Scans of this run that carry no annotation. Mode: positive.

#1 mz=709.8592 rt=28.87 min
[709.859,1000]|[708.288,37]|[708.123,30]|[707.508,14]|[690.160,16]|
[686.852,21]|[686.511,17]

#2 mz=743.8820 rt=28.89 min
[743.883,1000]|[742.282,70]|[742.209,17]|[742.131,17]|[742.065,27]|
[742.027,33]|[732.299,16]|[728.908,19]|[728.500,16]|[724.862,20]|
[724.208,23]|[721.197,19]|[720.870,20]|[720.542,41]|[720.204,25]|
[709.466,20]|[226.958,19]

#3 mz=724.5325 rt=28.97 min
[724.534,1000]|[723.016,17]|[722.659,24]|[722.513,18]|[722.284,20]|
[707.254,22]|[707.013,18]|[701.511,18]|[701.186,51]|[700.864,20]|
[352.909,28]

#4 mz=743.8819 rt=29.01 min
[743.881,1000]|[742.287,69]|[742.138,28]|[737.778,28]|[727.766,25]|
[724.862,31]|[724.532,63]|[724.205,42]|[720.880,49]|[720.534,25]|
[708.970,44]|[708.474,44]|[226.955,65]

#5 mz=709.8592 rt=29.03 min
[709.859,1000]|[692.499,27]|[686.514,52]|[430.917,33]|[242.935,56]|
[226.957,94]

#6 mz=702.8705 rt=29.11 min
[701.191,128]|[700.846,55]|[430.921,249]|[363.933,83]|[362.930,662]|
[294.943,189]|[242.928,52]|[226.954,1000]|[158.965,90]

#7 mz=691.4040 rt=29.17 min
[691.403,1000]|[621.425,27]|[420.887,29]|[352.902,43]|[226.956,67]|
[216.928,58]

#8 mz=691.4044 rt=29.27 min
[691.485,54]|[691.405,1000]|[690.846,44]|[690.516,74]|[690.168,73]

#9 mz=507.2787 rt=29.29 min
[507.273,120]|[505.341,1000]|[505.263,44]|[313.280,68]|[195.005,143]

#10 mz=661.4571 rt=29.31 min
[661.455,1000]

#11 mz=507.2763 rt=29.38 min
[507.273,57]|[505.340,1000]|[505.263,75]|[195.005,150]

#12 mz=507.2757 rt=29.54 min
[507.277,56]|[505.340,1000]|[505.264,49]|[195.007,119]|[176.995,37]

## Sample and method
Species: Desmonostoc sp.
Mass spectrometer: impact
Strain: Cc2 (strain 142)
Fraction: BB5
Dataset: Fractionation of strain 142 and 5
